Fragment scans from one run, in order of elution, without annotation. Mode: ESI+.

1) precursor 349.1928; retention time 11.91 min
m/z|интенсивность
113.0570|56.0
139.0713|54.7
155.0380|38.7
158.9557|46.7
162.1027|53.3
181.0818|13.3
187.1321|61.3
189.1167|46.7
193.0730|38.7
205.0394|57.3
221.1171|54.7
227.0548|44.0
235.1419|56.0
243.1750|56.0
253.1036|56.0
263.1340|60.0
265.1330|17.3
266.0590|6.7
291.1573|86.6
291.2239|60.0
292.1620|41.3
293.7802|32.0
294.1590|18.7
296.1388|46.7
305.1490|40.0
346.3521|26.7
347.1397|56.0
347.1895|61.3
347.1939|100.0
347.2545|40.0

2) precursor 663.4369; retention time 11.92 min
m/z|интенсивность
111.0828|31.5
130.1568|30.9
153.1678|29.5
209.1667|42.3
226.9523|100.0
227.1988|28.9
249.1454|29.5
253.1163|30.9
254.1401|30.2
274.2188|31.5
277.1389|31.5
278.1747|33.5
310.1760|30.2
317.0630|34.2
317.2025|34.2
319.1396|28.9
321.1231|31.5
341.0204|36.9
371.2146|34.9
392.0410|34.2
395.2554|32.2
397.2086|30.2
407.2834|30.9
409.2862|31.5
475.3250|35.6
479.2731|34.2
505.3878|34.2
551.3281|79.9
607.3890|29.5
660.4514|29.5
660.5800|36.2
661.3170|30.9
661.4591|45.6
661.5175|39.6
661.7748|32.9
663.4286|32.9

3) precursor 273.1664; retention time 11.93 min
m/z|интенсивность
95.0867|54.1
109.1031|59.5
123.0842|100.0
131.0802|35.1
137.0903|54.1
147.1151|56.7
161.0982|47.3
164.1183|62.1
176.0988|33.8
180.0828|54.1
271.1458|58.1

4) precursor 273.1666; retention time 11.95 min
m/z|интенсивность
99.0889|58.3
132.9850|100.0
135.0009|54.2
151.1151|56.9
184.1029|48.6
185.1229|37.5
200.1439|41.7

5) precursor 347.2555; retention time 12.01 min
m/z|интенсивность
109.0700|58.9
123.0785|53.4
124.8913|35.6
147.0067|72.6
150.0143|39.7
151.1475|82.2
160.1148|79.5
161.0530|68.5
176.0674|42.5
191.0723|63.0
194.0812|60.3
194.9723|28.8
201.0043|6.8
219.0947|49.3
221.1115|83.6
229.1020|57.5
237.1057|52.1
244.1664|16.4
249.1457|43.8
261.1879|30.1
271.1233|37.0
273.1688|52.1
277.1520|64.4
289.1392|68.5
290.2198|65.8
303.1535|38.4
329.1624|50.7
345.1589|63.0
345.2034|60.3
345.2311|34.3
347.2552|100.0

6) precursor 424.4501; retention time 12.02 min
m/z|интенсивность
107.0919|10.5
119.0839|8.0
123.0357|8.6
161.0983|8.4
165.1655|8.4
172.1671|45.9
173.1664|19.5
183.0598|8.6
186.1886|11.9
187.1921|8.0
191.0678|10.3
197.0759|8.6
222.9024|8.2
223.0897|13.6
228.1870|8.0
228.2304|8.6
231.0551|8.0
237.1066|11.5
256.2704|10.3
265.1029|9.9
267.1527|8.4
278.0322|10.3
287.0883|8.2
289.1356|8.0
292.0942|8.2
293.1735|11.7
301.1743|9.4
305.1595|8.6
308.1953|7.8
323.1738|8.4
335.2527|8.8
337.1650|12.8
357.2110|8.2
363.1841|8.2
422.2563|16.1
424.4503|100.0

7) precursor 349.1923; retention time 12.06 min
m/z|интенсивность
134.0663|66.6
137.1161|48.5
146.9994|72.7
163.0773|34.9
177.0484|39.4
191.1118|68.2
192.9846|28.8
193.0813|77.3
219.1004|43.9
220.1091|15.1
221.0846|42.4
226.0842|51.5
235.1281|100.0
241.0784|69.7
251.1286|51.5
259.1235|51.5
259.9315|7.6
262.1857|48.5
275.1590|74.2
277.1037|81.8
277.1401|50.0
287.1514|77.3
288.1583|69.7
291.1493|59.1
291.1832|51.5
293.1400|59.1
293.1666|50.0
303.7842|43.9
326.9415|43.9
329.1404|31.8
330.2824|54.5
335.1215|47.0
347.1428|84.8
347.2004|93.9

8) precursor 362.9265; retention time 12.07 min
m/z|интенсивность
109.1031|13.0
123.0937|13.8
158.9611|86.5
159.9665|12.7
163.1432|12.7
165.0861|13.3
165.8567|13.5
193.0815|20.4
207.1006|12.7
207.1279|12.7
215.1324|12.7
221.8647|15.7
223.0863|12.7
226.9491|20.7
249.1452|19.6
249.1750|18.8
251.1243|15.2
261.1456|12.7
263.2038|15.5
265.1393|12.7
271.1523|14.4
272.1462|13.0
290.2125|13.0
303.1114|14.9
303.1356|14.1
303.2062|13.8
303.2327|14.9
305.2065|22.9
307.1477|13.0
311.1651|16.6
331.2630|13.0
347.1746|21.0
360.2187|15.2
360.8763|13.3
361.2201|71.3
361.2717|100.0

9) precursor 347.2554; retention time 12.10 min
m/z|интенсивность
105.0584|75.0
108.0827|80.8
123.0418|96.2
147.1127|90.4
161.0957|65.4
193.0702|90.4
193.0923|76.9
197.0814|88.5
215.1062|78.8
219.1091|75.0
230.1482|76.9
235.1236|88.5
235.2182|15.4
249.1391|67.3
272.1562|80.8
273.1829|82.7
278.2311|78.8
279.1548|100.0
287.1488|57.7
290.1414|76.9
292.1586|51.9
293.1835|73.1
301.1500|44.2
305.1628|84.6
330.6766|59.6
332.1512|63.5
340.0508|51.9
345.1529|61.5

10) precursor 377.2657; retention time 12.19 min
m/z|интенсивность
106.0582|22.4
106.9516|27.3
136.0737|22.4
164.1079|21.3
167.0994|32.3
173.1320|20.8
190.1551|26.2
193.0920|22.9
194.9661|22.9
208.1429|19.7
215.0446|30.1
217.0163|21.9
223.0892|26.2
235.7309|22.9
241.1552|19.7
247.1854|24.0
249.1073|40.4
257.1436|19.7
263.1239|22.9
263.1612|25.7
265.1390|21.3
277.1429|20.2
287.2395|20.8
289.1519|28.4
291.2200|25.1
294.1346|27.3
300.8491|26.2
311.1718|22.4
317.1689|22.4
317.2035|20.8
319.1898|37.7
330.1913|21.3
343.1844|25.7
359.1878|24.0
375.2379|100.0
375.3088|20.8

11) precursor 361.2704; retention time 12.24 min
m/z|интенсивность
62.8973|19.9
90.9752|26.3
121.0992|20.5
122.9791|20.5
123.0851|21.6
143.0210|21.6
144.9243|39.8
158.9612|100.0
161.0984|21.1
171.0593|21.1
193.0724|25.1
207.0881|22.2
226.9524|25.7
227.9556|23.4
230.1544|24.6
239.1602|22.8
239.8348|30.4
245.1188|20.5
247.1672|25.1
257.1506|21.6
258.1122|31.6
261.1170|25.7
261.1781|22.8
293.1258|20.5
294.1080|27.5
295.1128|21.6
299.1985|21.6
301.1330|36.8
301.1744|24.6
303.1534|22.2
303.1776|25.7
305.1702|22.8
313.1910|66.1
359.1510|19.9
359.2314|22.8
361.2691|24.0

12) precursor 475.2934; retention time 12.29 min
m/z|интенсивность
135.0003|39.8
158.9610|47.3
164.9381|23.7
172.1118|44.1
195.0640|44.6
197.0706|26.3
237.1119|25.3
237.1456|23.7
247.2019|28.5
251.1245|25.3
253.1357|25.3
277.1672|23.7
305.1715|30.1
305.2086|39.8
307.1459|48.9
318.0283|25.3
323.2493|23.7
331.2602|27.4
335.1620|25.3
337.1601|27.4
357.2115|24.2
363.2213|28.0
373.3235|30.6
375.3104|27.4
387.2292|23.7
407.2400|23.7
408.2004|25.3
411.2219|24.7
419.2533|25.3
429.0978|27.4
439.2707|24.2
447.2405|24.2
473.2394|33.3
473.3553|67.2
473.3984|75.8
475.2922|100.0

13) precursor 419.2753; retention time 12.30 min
m/z|интенсивность
123.0472|8.7
125.0193|8.0
127.0106|8.8
127.0375|8.0
135.1165|8.0
148.0869|8.0
156.0704|8.0
171.0562|9.0
177.0866|8.5
177.1380|7.8
195.1237|8.2
216.1199|7.8
216.9048|8.5
243.0752|8.0
257.9644|10.0
265.1811|8.5
267.0935|9.9
271.1093|9.9
277.1759|8.2
293.1310|11.6
298.3067|7.8
315.1857|8.3
317.2999|9.2
322.2568|8.0
332.3019|8.3
333.2506|10.7
347.2520|15.3
349.2651|10.0
354.1388|8.3
355.2568|8.3
357.1903|8.0
365.1798|9.2
375.2396|12.1
410.2039|9.5
417.2870|20.8
419.2711|100.0

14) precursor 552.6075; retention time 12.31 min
m/z|интенсивность
158.9647|50.0
165.0858|29.7
175.0305|25.0
197.1900|29.7
205.1274|28.1
221.1107|25.0
226.9494|50.5
227.2553|26.6
228.2294|38.5
237.1447|30.2
238.0651|25.0
254.2804|75.5
256.2625|96.4
256.2959|27.6
257.2662|34.9
262.1078|25.0
263.2045|25.0
282.3147|53.1
283.3062|39.6
300.1487|27.1
349.1684|31.3
363.1327|27.1
449.2509|29.7
450.4899|27.6
465.5161|28.1
483.3154|30.7
487.3537|27.1
490.3240|25.0
491.2675|27.1
492.5578|36.5
505.3063|29.7
506.5329|25.5
520.3033|29.7
534.5776|33.3
550.5861|100.0
550.8305|26.0

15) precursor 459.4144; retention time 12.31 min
m/z|интенсивность
143.0706|45.8
145.0965|47.7
189.0851|44.8
191.1031|43.0
201.0883|45.8
203.0206|44.8
203.9262|55.1
209.1145|41.1
215.1292|40.2
219.1227|40.2
221.1078|44.8
221.8542|45.8
225.1420|51.4
273.1302|45.8
275.1551|44.8
298.2002|42.1
308.1526|44.8
322.3113|43.0
349.2540|46.7
365.7848|58.9
369.2799|46.7
372.2346|44.8
374.2571|42.1
387.2283|42.1
398.8715|54.2
401.2030|55.1
401.2982|67.3
403.2611|43.0
403.3176|48.6
406.1668|47.7
415.2393|43.0
416.2687|41.1
417.2560|43.9
427.3130|51.4
457.2842|50.5
457.3293|100.0

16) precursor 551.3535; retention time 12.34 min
m/z|интенсивность
114.0875|16.2
123.0449|17.7
153.8751|18.9
158.9503|14.7
195.0660|19.2
226.2476|14.4
226.9562|20.7
228.2290|29.6
237.1017|24.9
242.2473|16.8
247.1977|15.3
251.1341|14.4
254.2830|33.5
255.2847|21.6
256.2617|24.5
257.3030|16.5
261.0100|17.4
262.1431|15.6
263.0009|16.5
268.2984|18.6
282.3177|24.5
283.3162|23.7
298.3340|14.7
311.3295|15.3
365.1568|15.6
413.3458|15.0
464.3575|16.2
464.5156|19.2
465.5202|14.7
483.3589|25.8
485.4001|14.7
515.2192|15.0
548.3345|44.6
549.3542|22.2
549.4111|16.2
551.3515|100.0

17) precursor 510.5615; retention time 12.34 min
m/z|интенсивность
188.8727|9.2
221.1076|8.8
226.2514|9.6
229.1192|11.6
239.0825|9.2
242.2782|9.0
254.2813|12.2
255.2906|9.2
270.3053|11.8
281.1396|11.0
282.3121|15.9
286.3393|12.0
295.1524|11.4
306.2374|10.8
309.1210|9.8
348.1796|10.8
371.1653|8.8
375.3242|9.2
407.3748|9.2
414.3175|9.6
417.3249|10.0
419.0872|10.0
445.2331|9.8
445.3423|11.8
464.5205|23.9
465.2484|9.4
469.2597|9.2
507.3242|28.5
507.3646|22.1
507.5129|10.4
507.7248|8.8
508.3292|18.7
508.5790|100.0
510.5554|70.7

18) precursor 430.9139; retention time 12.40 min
m/z|интенсивность
90.9781|10.4
131.0801|8.7
142.8970|11.6
145.1038|8.5
158.9631|100.0
170.9679|9.3
191.0702|8.7
193.0783|8.5
207.0959|8.7
226.9488|16.2
233.2623|8.7
261.1004|10.2
261.1375|8.7
291.1182|9.1
295.0161|13.3
295.1058|13.7
295.1289|10.4
303.1909|9.6
317.2221|10.8
331.2213|8.7
338.0604|8.9
348.2247|9.8
371.2964|11.2
375.3144|19.9
386.3121|10.0
401.2085|10.2
415.3274|10.4
428.3200|9.5
429.1708|11.2
429.2187|12.2
429.2299|10.6
429.2564|8.7
429.2677|21.6
429.3042|16.8
429.3283|9.6
429.3922|9.5

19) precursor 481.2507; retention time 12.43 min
m/z|интенсивность
121.0683|57.6
125.1313|50.9
139.0722|41.5
143.1038|45.3
151.0639|48.1
159.0784|50.0
166.0950|47.2
167.0711|55.7
172.9749|44.4
193.0865|42.5
195.0968|41.5
237.1019|48.1
237.1479|51.9
247.2011|41.5
249.1733|49.1
251.1386|57.6
253.1312|46.2
261.1389|47.2
275.0897|50.0
275.2311|42.5
285.9087|48.1
293.1524|44.4
296.1794|43.4
307.1455|41.5
343.2182|59.5
343.2434|48.1
347.2448|46.2
360.2675|42.5
405.2850|53.8
425.3694|47.2
462.2523|42.5
478.7845|46.2
479.2334|43.4
479.2825|100.0
479.3503|67.0
481.2561|92.4

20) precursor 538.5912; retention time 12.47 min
m/z|интенсивность
123.0397|33.3
123.0763|20.1
124.0453|20.9
134.9991|22.1
158.9570|20.1
163.1512|21.3
177.1254|18.9
189.1252|19.3
203.1745|19.3
219.0595|19.3
250.1332|18.5
252.2530|19.7
253.1388|19.7
254.2816|100.0
261.1430|18.5
263.1473|18.9
270.2818|32.1
275.2749|19.7
278.0690|18.9
282.3173|39.4
286.3180|19.3
288.1418|18.5
295.1487|24.5
335.1402|18.9
365.2344|21.3
370.8342|18.5
397.2290|18.5
403.2052|26.9
441.2083|20.1
487.8125|18.5
492.5474|32.5
495.2561|25.7
501.3204|20.5
536.3475|27.3
536.5771|36.1
538.5906|71.9

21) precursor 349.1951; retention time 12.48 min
m/z|интенсивность
123.0410|39.8
123.0781|41.6
123.1155|37.2
125.1250|13.3
137.0557|24.8
137.0953|37.2
162.1359|29.2
179.1442|41.6
187.1487|26.5
193.0899|26.5
219.1095|25.7
219.2068|28.3
227.0762|31.0
237.1058|40.7
237.1548|31.9
245.0412|33.6
247.1643|38.1
251.1226|12.4
257.1381|36.3
263.1602|33.6
277.1405|42.5
281.1741|26.5
289.1389|39.8
289.1867|24.8
290.1487|52.2
291.2278|38.9
292.1591|27.4
293.1329|24.8
293.1676|33.6
303.1120|30.1
333.0375|15.9
333.4044|11.5
347.1684|28.3
347.2096|100.0
347.2533|23.0

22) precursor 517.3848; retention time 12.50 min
m/z|интенсивность
94.9610|21.3
123.0435|22.2
158.9614|46.3
163.1058|22.7
191.1069|22.2
205.0430|23.6
222.0185|21.8
226.2466|21.8
226.9529|58.3
231.0981|20.8
245.0759|23.1
259.9099|21.8
264.9265|25.5
291.1264|47.7
307.1901|21.3
333.1871|22.2
364.2696|23.1
399.7368|20.8
403.0304|21.8
426.6861|24.1
429.3749|59.3
430.1919|21.8
445.3240|22.2
449.2734|24.5
451.2602|39.4
452.8400|21.3
457.3142|34.7
473.2938|26.4
501.3911|24.1
514.4380|32.4
514.6985|24.1
515.2747|35.2
515.4108|100.0
515.4264|61.6
515.4384|49.5
517.3780|86.1

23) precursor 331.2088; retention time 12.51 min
m/z|интенсивность
51.0349|4.0
109.0952|6.1
115.0960|6.7
124.0833|5.6
130.0733|2.8
132.9881|4.8
155.0659|6.0
158.9739|5.7
162.0653|7.9
189.0955|4.1
197.1157|5.9
201.0443|6.4
203.1664|2.2
212.0443|6.3
229.1387|4.5
230.1099|5.4
232.1371|5.0
237.1124|8.5
241.2740|5.4
243.1759|7.2
261.1435|5.7
263.1317|5.4
264.1238|4.7
265.1708|7.6
273.1070|2.5
273.1366|7.9
275.1566|5.6
302.0913|4.2
312.2206|5.3
315.1181|4.5
317.1848|5.6
318.7143|6.0
329.1896|10.1
329.2426|5.6
331.2081|100.0

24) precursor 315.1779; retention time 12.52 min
m/z|интенсивность
107.8474|8.5
109.0994|22.0
119.0952|67.8
135.0493|71.2
137.1352|59.3
146.9975|69.5
149.1383|55.9
153.0550|55.9
157.1198|71.2
161.0963|76.3
162.0374|32.2
165.0535|62.7
165.0817|66.1
175.1447|71.2
184.1137|100.0
184.2066|22.0
185.1397|66.1
186.1132|11.9
205.9589|33.9
208.1239|67.8
241.1380|76.3
255.1860|62.7
268.2836|47.5
297.1305|71.2
298.2500|57.6
301.1650|8.5
310.9979|37.3
313.1920|76.3
313.2237|40.7
313.2659|76.3

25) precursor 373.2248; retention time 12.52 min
m/z|интенсивность
97.0633|26.2
125.0206|26.2
163.0702|26.2
168.0407|26.7
168.9863|20.9
173.0282|25.0
189.1256|28.5
191.0547|26.7
193.1456|19.8
202.0304|20.3
223.8432|18.6
224.0874|22.1
233.1480|19.2
235.0543|19.8
243.1138|23.3
249.1086|23.8
257.1323|19.8
260.1378|29.7
261.1500|19.2
279.1559|19.2
283.1338|19.8
283.1807|25.6
283.2611|21.5
290.9635|20.3
303.1682|16.3
305.1745|22.1
307.1560|20.9
314.1613|25.6
315.1499|25.6
317.1635|22.7
317.2125|25.6
329.1668|23.3
329.2026|25.0
358.1758|16.3
359.2086|25.0
373.2205|100.0

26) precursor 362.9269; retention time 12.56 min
m/z|интенсивность
111.0008|9.5
125.0244|9.1
153.0641|13.1
155.1047|11.4
158.9608|58.8
179.1010|9.3
182.1906|11.0
193.0869|11.4
205.1246|11.4
207.0961|10.3
215.0417|9.3
221.1108|11.0
226.9510|26.6
237.1080|16.2
239.1166|9.9
243.1311|10.1
251.1303|13.5
266.1868|12.9
271.1434|10.8
273.0726|9.7
275.1669|15.4
293.0978|9.5
294.9270|9.5
297.1283|10.3
301.1366|9.3
301.1670|15.8
302.7750|9.7
315.2435|9.9
318.7730|9.7
344.1991|9.3
360.1541|9.3
360.3997|11.0
361.1807|30.8
361.1905|35.4
361.2333|60.5
361.2679|100.0

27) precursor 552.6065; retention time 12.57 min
m/z|интенсивность
127.1115|21.4
158.9642|37.4
180.0692|21.0
181.0962|21.8
195.0995|23.1
216.9195|19.7
226.2507|58.8
226.9519|20.6
228.2315|20.6
233.1528|19.3
251.1848|20.2
254.2781|100.0
255.2888|29.8
256.2575|36.1
256.2877|20.6
281.2967|20.6
282.3173|58.4
283.3165|32.8
284.2949|20.2
285.0343|21.0
305.1415|21.4
331.3170|21.0
359.2821|20.2
450.5069|22.3
464.5167|44.5
464.5638|21.0
486.4096|25.2
489.3506|19.7
492.5468|21.4
518.6316|19.7
549.3229|31.9
550.2983|26.0
550.3694|29.0
550.4079|30.2
550.5857|52.1
550.6221|42.9

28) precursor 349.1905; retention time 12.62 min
m/z|интенсивность
57.0695|41.3
123.0387|43.1
125.0247|33.0
137.0556|32.1
149.0577|23.9
165.0812|29.3
180.0990|37.6
185.0904|11.9
190.1556|11.0
203.1034|36.7
203.1516|25.7
205.1393|29.3
223.0927|33.9
223.1314|47.7
233.1169|32.1
237.1025|29.3
243.0604|44.9
247.1140|24.8
253.1133|41.3
261.1556|33.9
262.1762|41.3
266.1940|17.4
275.1624|28.4
282.1760|22.0
283.0627|34.9
287.1188|22.0
291.1541|40.4
293.1566|34.9
330.2685|41.3
331.2200|10.1
347.1798|100.0
347.2109|85.3
347.2530|21.1
347.3902|7.3
349.1877|67.9

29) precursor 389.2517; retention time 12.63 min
m/z|интенсивность
108.9326|3.0
113.0548|3.2
137.0577|4.7
146.0933|3.8
153.0863|3.1
153.8556|2.8
172.1776|2.8
181.1178|2.9
184.9710|3.0
191.0978|3.5
193.0504|3.5
193.1198|3.3
223.0924|2.8
225.0736|2.8
236.1133|3.3
247.1199|3.1
273.0728|3.4
275.0993|2.9
287.2262|3.5
303.2430|2.8
304.1621|2.8
320.1535|3.8
321.2059|3.8
329.1319|3.1
331.1537|3.1
331.2216|3.3
333.2728|5.3
341.2260|3.9
342.7534|5.5
344.2769|4.4
354.0428|4.0
363.0269|2.9
370.0418|3.0
387.2436|10.4
387.3418|3.7
389.2489|100.0

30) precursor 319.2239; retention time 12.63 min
m/z|интенсивность
104.9645|40.9
109.0989|45.2
134.0961|31.2
135.0773|32.3
135.0982|50.5
184.9764|55.9
191.0703|43.0
202.1172|36.5
217.1190|43.0
231.2272|10.8
241.7956|46.2
259.1168|8.6
261.1134|44.1
261.1493|100.0
261.1777|28.0
317.1266|28.0
317.1687|58.1

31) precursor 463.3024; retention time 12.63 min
m/z|интенсивность
122.0932|9.3
123.0352|9.9
123.0662|8.9
133.0816|10.5
137.1089|11.3
149.0929|9.5
150.0651|9.1
169.0450|10.7
181.0562|12.5
190.0921|9.5
192.0758|10.5
193.0820|21.2
194.1196|9.9
205.1191|8.9
215.1236|17.0
257.1056|11.3
257.1425|14.3
326.1570|13.1
331.2050|11.1
337.1658|9.3
349.1949|15.2
351.1464|9.7
353.1633|12.3
370.1720|11.7
391.2451|8.9
391.3042|11.7
401.2765|11.1
402.2419|10.3
403.2781|9.5
444.3498|16.8
460.3015|22.6
460.3457|15.8
461.2749|33.7
461.3212|26.1
461.7801|9.9
463.2973|100.0

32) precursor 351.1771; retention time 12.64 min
m/z|интенсивность
51.9142|24.8
99.0791|24.8
135.0727|36.8
149.0089|27.8
173.0562|36.1
181.0839|42.8
185.1226|36.8
189.1220|34.6
193.0839|24.8
197.1092|35.3
204.1084|30.1
206.1237|33.1
207.1393|39.8
217.1454|23.3
221.1080|24.1
225.1721|36.1
233.2655|29.3
235.1204|39.8
238.1022|20.3
251.1251|33.1
266.1481|21.1
277.1332|24.8
284.1247|28.6
289.1386|24.8
289.1690|29.3
291.1497|100.0
291.2271|25.6
293.1288|33.1
294.1349|32.3
294.1724|30.8
295.1563|44.4
298.7644|25.6
305.1348|24.1
305.1696|29.3
331.1652|29.3
349.1778|61.7

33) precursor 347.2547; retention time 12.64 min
m/z|интенсивность
66.0629|60.2
115.0762|36.1
124.0450|51.8
125.0156|45.8
157.1041|43.4
164.9071|51.8
167.1201|47.0
169.0916|67.5
173.0771|47.0
219.0354|42.2
226.1199|33.7
235.0868|34.9
241.8390|31.3
261.1777|45.8
273.1353|42.2
273.1715|54.2
274.0999|21.7
274.1658|74.7
278.0982|45.8
278.1745|48.2
279.1198|55.4
289.1509|63.9
289.1562|42.2
289.2097|44.6
303.1459|45.8
303.1910|45.8
329.1725|48.2
329.3495|38.5
345.1786|100.0
345.2123|89.2

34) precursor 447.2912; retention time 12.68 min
m/z|интенсивность
113.0893|7.2
123.0443|12.2
135.0573|7.2
137.1335|5.6
149.0947|5.4
150.0879|5.7
158.9665|10.3
163.0704|5.7
169.0408|5.7
178.9823|7.7
190.9798|9.9
193.0739|5.4
235.1278|6.1
238.0729|6.6
245.1292|7.1
250.1088|5.6
278.1429|7.2
291.2030|6.0
308.2212|6.8
309.1723|6.3
313.1747|5.6
319.1768|5.5
333.1693|6.2
353.2326|5.5
389.2282|9.6
391.2828|7.8
391.3189|5.7
399.2325|9.5
444.3466|7.9
445.1273|6.6
445.2094|8.4
445.2668|16.4
445.3241|22.7
445.3545|21.1
445.4316|8.7
447.2933|100.0

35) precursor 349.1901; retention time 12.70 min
m/z|интенсивность
109.1013|57.3
110.0555|48.0
121.0994|61.3
123.0433|65.3
135.0338|49.3
137.0954|69.3
150.0558|54.7
159.0414|44.0
167.0280|33.3
177.0884|70.7
178.0910|60.0
193.0804|46.7
203.1406|56.0
205.1197|42.6
213.0015|64.0
216.0155|54.7
221.1125|54.7
224.0990|46.7
235.1211|45.3
243.1383|48.0
244.3066|65.3
256.1339|57.3
277.1374|100.0
278.1754|68.0
279.1256|53.3
290.1692|44.0
290.2065|56.0
293.1467|42.6
301.1473|42.6
303.0845|64.0
305.1775|65.3
307.1451|46.7
330.2469|29.3
347.1460|42.6
347.1887|49.3
347.2505|70.7

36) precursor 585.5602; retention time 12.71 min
m/z|интенсивность
112.1259|18.9
122.0914|18.2
125.0939|16.7
153.0519|19.6
158.9709|16.7
161.1138|17.4
165.0661|16.3
174.9364|16.7
189.0898|17.0
199.1044|17.4
200.9594|23.7
205.1653|20.0
216.9233|18.5
226.9564|34.4
313.0647|20.4
315.1141|19.3
347.2621|20.0
349.2034|17.4
373.3122|18.2
379.1841|16.7
383.2682|16.7
443.3517|17.0
447.3755|17.4
451.1680|17.4
464.5271|16.7
527.3383|20.4
544.5309|17.0
545.5671|18.2
556.1990|17.4
567.4692|17.4
582.3770|26.3
583.4014|61.1
583.4744|40.4
583.5368|47.8
583.8925|36.3
585.5612|100.0

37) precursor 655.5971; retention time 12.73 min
m/z|интенсивность
114.0643|7.8
123.0385|8.3
147.0064|8.3
158.9597|8.6
223.1310|8.8
226.9509|29.9
227.1356|7.6
258.1854|9.0
259.2738|8.0
261.0620|8.0
261.0973|16.4
263.1112|8.0
275.1587|11.9
289.2401|7.6
303.1614|7.8
313.1307|11.1
316.1916|8.1
317.2436|8.8
327.0059|7.8
347.2636|7.6
353.2231|8.6
359.1791|7.8
383.2125|8.5
384.0545|8.5
385.1685|8.1
421.0950|9.2
441.2784|7.8
501.4711|8.3
521.1825|9.2
522.3918|9.3
557.4184|8.8
609.5092|12.6
652.4312|9.5
653.4129|20.1
653.5853|19.6
655.5961|100.0

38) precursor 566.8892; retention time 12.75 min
m/z|интенсивность
95.0868|7.6
158.9634|43.8
226.9499|100.0
227.9503|16.5
251.1192|8.1
256.3151|8.7
261.1556|7.9
268.2962|17.2
269.2191|8.4
280.3011|10.1
281.0971|7.8
282.3151|55.0
283.3201|10.7
284.2925|36.6
285.2968|15.4
319.2003|8.6
323.1774|7.9
341.1566|9.8
368.8755|8.2
467.1338|8.1
510.5522|11.0
520.5781|36.3
521.5854|18.6
522.6087|9.5
525.8464|7.8
548.5754|21.8
563.2612|8.1
563.3148|8.7
563.3716|17.7
563.5948|13.1
564.3119|7.8
564.3883|27.6
564.6089|35.1
565.2853|8.4
565.3303|16.6
565.3616|7.9

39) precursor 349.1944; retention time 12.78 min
m/z|интенсивность
121.0886|41.5
123.0412|39.6
123.0809|14.2
143.0047|27.4
149.1382|46.2
151.8557|29.2
159.0816|44.4
161.9157|31.1
171.0493|35.8
177.0885|17.0
181.1238|36.8
198.1340|51.9
207.0914|41.5
210.0837|37.8
219.0981|48.1
221.1148|16.0
223.0902|34.9
235.1487|25.5
239.0961|32.1
251.1334|43.4
253.1392|23.6
261.1530|35.8
261.1851|34.9
275.1531|25.5
282.1298|34.0
283.1604|36.8
287.1869|27.4
289.1363|35.8
291.1161|33.0
291.1534|24.5
293.1451|47.2
325.0916|30.2
329.1846|26.4
331.1881|32.1
333.1724|27.4
347.2061|100.0

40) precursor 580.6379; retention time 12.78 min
m/z|интенсивность
74.8838|16.6
137.1351|16.6
151.1453|17.3
158.9631|23.5
195.1063|19.1
242.9261|39.0
251.1229|19.9
254.2807|80.1
255.2918|19.1
269.3014|17.0
282.3141|100.0
283.0465|16.6
283.3172|41.9
284.2921|18.1
289.0957|18.1
295.1301|20.9
298.3082|17.7
304.1598|16.6
377.2258|16.6
385.0786|16.6
429.3541|17.0
437.2893|19.9
447.3337|18.1
492.5539|45.5
493.5543|40.8
494.5531|17.0
496.3384|20.9
540.4566|20.2
547.3588|17.3
547.8571|17.3
552.6097|20.6
562.5966|19.5
577.3587|26.7
577.6179|21.7
578.3069|33.2
578.4534|23.5

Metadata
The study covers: Acropora, Porites
MS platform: maXis
Transect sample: D
Extract: 70% methanol
Material: coral or algae tissue disc
Setting: Millennium island
Method: maXis qTOF positive mode
Project: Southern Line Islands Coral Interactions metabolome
